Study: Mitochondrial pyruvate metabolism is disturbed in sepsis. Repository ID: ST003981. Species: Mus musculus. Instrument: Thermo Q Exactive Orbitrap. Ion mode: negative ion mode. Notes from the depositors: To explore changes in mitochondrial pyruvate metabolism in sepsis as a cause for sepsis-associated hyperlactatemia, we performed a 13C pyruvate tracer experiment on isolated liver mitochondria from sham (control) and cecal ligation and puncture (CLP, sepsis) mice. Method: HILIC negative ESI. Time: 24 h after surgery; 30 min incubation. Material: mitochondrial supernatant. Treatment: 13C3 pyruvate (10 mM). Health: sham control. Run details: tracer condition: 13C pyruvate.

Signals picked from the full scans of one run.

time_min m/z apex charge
6.64 273.031 6.2e5 -
6.65 239.093 7.2e5 -
6.66 156.085 1.9e6 -
6.66 139.080 5.3e5 -
6.66 138.074 4.5e5 -
6.67 155.079 4.4e5 -
6.69 113.024 1.9e6 -
6.75 174.954 1.0e6 -
6.77 113.024 1.9e6 -
6.86 316.120 7.7e5 -
6.88 210.999 3.7e5 -
6.89 155.002 7.6e6 -
6.98 113.024 1.9e6 -
6.99 117.929 2.3e6 -
7.00 115.921 4.2e6 -
7.00 308.170 3.7e5 -
7.03 304.957 4.0e5 -
7.04 127.001 3.3e6 -
7.04 368.152 5.6e5 -
7.06 208.950 4.6e6 -
7.06 115.921 4.3e6 -
7.06 113.024 1.8e6 -
7.07 183.898 5.3e5 -
7.08 132.067 5.5e5 -
7.10 353.941 8.5e5 -
7.14 156.103 4.4e6 -
7.14 177.968 2.3e6 -
7.14 303.960 1.7e6 -
7.14 211.919 5.6e5 -
7.14 141.111 3.1e5 -
7.17 306.191 4.1e5 -
7.19 302.962 1.0e6 -
7.20 280.175 6.3e5 -
7.21 190.108 3.1e5 -
7.23 202.987 8.0e5 -
7.24 155.002 9.0e6 -
7.24 184.896 1.1e6 -
7.24 98.061 5.4e5 -
7.29 140.986 7.0e5 -
7.37 322.185 1.7e6 -
7.38 354.175 3.8e5 -
7.41 262.165 1.2e6 -
7.42 155.002 9.4e6 -
7.44 308.206 3.4e5 -
7.45 385.962 3.5e5 -
7.55 234.969 3.2e5 -
7.60 384.964 3.2e5 -
7.70 140.108 2.9e6 -
7.71 187.010 3.7e5 -
7.73 234.969 3.1e5 -
7.86 176.093 3.4e5 -
7.93 234.969 3.2e5 -
7.96 345.274 3.7e5 -
8.00 209.004 3.6e5 -
8.03 301.126 3.4e5 -
8.04 301.129 3.9e5 -
8.05 338.199 5.4e5 -
8.11 158.119 6.8e6 -
8.11 207.952 8.2e5 -
8.14 115.921 9.4e6 -
8.14 113.024 2.2e6 -
8.14 177.958 3.0e5 -
8.16 318.227 1.3e6 -
8.18 234.969 3.4e5 -
8.25 220.898 3.2e5 -
8.25 181.072 3.1e5 -
8.28 338.141 4.4e5 -
8.28 326.109 4.0e5 -
8.28 134.047 3.9e5 -
8.31 300.126 3.8e6 -
8.31 280.167 3.3e5 -
8.32 240.121 6.8e5 -
8.33 130.087 6.4e5 -
8.33 159.122 5.7e5 -
8.40 234.969 3.1e5 -
8.40 381.007 3.1e5 -
8.41 156.998 5.0e5 -
8.41 202.145 3.6e5 -
8.41 163.004 3.0e5 -
8.45 234.969 3.4e5 -
8.47 223.019 3.1e6 -
8.47 236.991 5.7e5 -
8.48 217.002 9.7e6 1
8.48 117.929 4.5e6 -
8.48 201.025 4.0e6 -
8.48 172.958 1.8e6 -
8.48 153.056 1.5e6 -
8.48 240.870 9.2e5 -
8.48 172.134 8.6e5 -
8.48 161.914 7.7e5 -
8.48 238.869 6.4e5 -
8.48 237.870 6.0e5 -
8.48 183.027 5.7e5 -
8.48 435.945 4.6e5 -
8.48 334.079 4.5e5 -
8.48 154.947 3.5e5 -
8.49 134.895 3.8e5 -
8.52 94.981 3.0e6 -
8.52 234.872 5.3e5 -
8.53 239.871 3.3e5 -
8.53 178.973 9.9e5 -
8.53 267.045 4.4e5 -
8.54 236.870 3.6e5 -
8.58 194.905 3.2e5 -
8.59 139.038 5.4e5 -
8.59 141.014 3.1e5 -
8.60 203.023 6.1e5 -
8.60 301.980 4.4e5 -
8.60 234.969 3.6e5 -
8.61 169.012 1.9e6 -
8.61 295.910 3.6e5 -
8.62 156.991 9.8e5 -
8.62 318.978 7.8e5 -
8.62 222.953 4.2e5 -
8.63 305.022 9.2e5 -
8.63 199.028 4.3e5 -
8.63 242.872 3.5e5 -
8.63 171.986 3.3e5 -
8.64 399.978 1.6e6 -
8.64 283.027 8.7e5 -
8.65 290.952 1.1e6 -
8.66 398.981 1.4e6 -
8.66 401.129 9.6e5 -
8.66 320.970 3.8e5 -
8.66 209.947 3.2e5 -
8.66 287.993 3.0e5 -
8.67 317.975 9.9e6 -
8.67 299.005 1.5e6 -
8.67 232.996 5.6e5 -
8.67 400.976 5.2e5 -
8.67 481.982 4.8e5 -
8.67 239.945 4.5e5 -
8.68 271.939 5.8e6 -
8.68 362.001 3.5e5 -
8.69 157.012 1.1e6 -
8.69 240.968 7.3e5 -
8.69 213.038 5.3e5 -
8.69 108.996 4.8e5 -
8.69 261.028 4.4e5 -
8.69 272.937 3.7e5 -
8.70 316.977 6.5e6 -
8.70 175.962 7.3e5 -
8.70 212.910 5.3e5 -
8.70 300.982 4.2e5 -
8.70 345.970 3.6e5 -
8.70 91.921 3.1e5 -
8.71 192.955 4.4e5 -
8.71 188.017 3.9e5 -
8.71 176.960 3.3e5 -
8.71 344.972 3.2e5 -
8.72 143.991 1.1e6 -
8.72 199.058 5.0e5 -
8.72 361.003 3.8e5 -
8.72 288.898 3.5e5 -
8.73 199.022 3.4e5 -
8.73 493.938 3.2e5 -
8.74 208.950 6.9e6 -
8.74 185.043 4.1e6 -
8.74 318.972 2.5e6 -
8.74 220.976 6.8e5 -
8.74 238.947 6.4e5 -
8.74 233.994 6.4e5 -
8.74 317.980 5.7e5 -
8.74 279.001 5.1e5 -
8.74 205.963 3.8e5 -
8.74 102.056 3.4e5 -
8.74 202.949 3.1e5 -
8.75 238.968 2.9e6 -
8.75 218.980 1.7e6 -
8.75 99.009 1.5e6 -
8.75 190.949 1.1e6 -
8.75 270.942 1.1e6 -
8.75 213.908 1.1e6 -
8.75 237.950 1.0e6 -
8.75 262.970 8.1e5 -
8.75 335.077 7.8e5 -
8.75 89.926 6.5e5 -
8.75 263.968 6.1e5 -
8.75 192.945 4.7e5 -
8.75 264.965 3.4e5 -
8.76 219.978 1.5e6 -
8.76 191.947 1.1e6 -
8.76 221.955 7.8e5 -
8.76 411.934 5.6e5 -
8.76 291.987 4.9e5 -
8.76 393.961 4.5e5 -
8.76 320.949 4.4e5 -
8.76 169.050 4.3e5 -
8.76 319.952 4.1e5 -
8.76 410.936 3.9e5 -
8.76 223.950 3.7e5 -
8.76 118.933 3.5e5 -
8.76 90.924 3.5e5 -
8.77 191.984 4.7e5 -
8.77 412.932 4.2e5 -
8.77 106.918 3.4e5 -
8.77 195.934 3.4e5 -
8.77 249.977 3.1e5 -
8.78 368.152 1.4e6 1
8.80 127.001 4.8e6 1
